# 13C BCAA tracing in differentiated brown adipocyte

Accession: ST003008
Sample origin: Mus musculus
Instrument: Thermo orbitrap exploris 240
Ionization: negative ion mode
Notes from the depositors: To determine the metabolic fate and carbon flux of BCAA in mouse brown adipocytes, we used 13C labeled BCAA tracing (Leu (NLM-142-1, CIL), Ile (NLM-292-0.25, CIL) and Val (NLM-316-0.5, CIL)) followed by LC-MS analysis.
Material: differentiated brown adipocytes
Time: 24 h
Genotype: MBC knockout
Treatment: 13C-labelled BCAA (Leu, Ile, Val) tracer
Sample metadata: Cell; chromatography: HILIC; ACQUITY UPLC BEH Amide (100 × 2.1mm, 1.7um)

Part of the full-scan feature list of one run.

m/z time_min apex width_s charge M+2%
483.169 0.56 5.8e5 3 - -
645.327 0.56 5.7e5 3 - -
513.310 0.56 5.3e5 3 - -
467.305 0.56 4.9e5 2 - -
499.295 0.56 4.5e5 3 - -
200.986 0.56 4.5e5 4 - -
409.145 0.56 4.3e5 3 - -
73.029 0.56 4.1e5 29 - -
412.120 0.56 3.0e5 3 - -
77.793 0.56 3.0e5 3 - -
277.145 0.56 2.8e5 3 - -
475.175 0.56 2.7e5 3 - -
111.947 0.56 2.5e5 4 - -
197.027 0.56 2.1e5 3 - -
116.035 0.56 1.9e5 13 - -
155.961 0.56 1.7e5 3 - -
113.991 0.56 1.5e5 3 - -
491.149 0.56 1.3e5 3 - -
133.992 0.56 1.1e5 4 - -
481.124 0.56 1.1e5 3 - -
217.018 0.56 1.0e5 3 - -
114.934 0.56 9.0e4 4 - -
179.989 0.58 7.1e5 12 - -
337.185 0.58 6.6e5 4 1 55
382.130 0.58 5.8e5 3 - -
239.998 0.58 2.2e5 3 - -
369.127 0.58 1.8e5 3 - -
129.031 0.58 1.6e5 10 - -
491.014 0.58 8.1e4 5 - -
283.138 0.59 7.9e5 3 - -
156.991 0.59 6.4e5 20 - -
222.093 0.59 3.0e5 3 - -
114.995 0.59 2.8e5 3 - -
142.020 0.59 2.0e5 20 - -
179.056 0.59 1.8e5 8 - -
186.077 0.59 1.5e5 10 - -
758.439 0.61 9.8e5 3 - -
203.002 0.61 9.7e5 4 - -
547.262 0.61 6.7e5 3 - -
337.238 0.61 5.7e5 3 - -
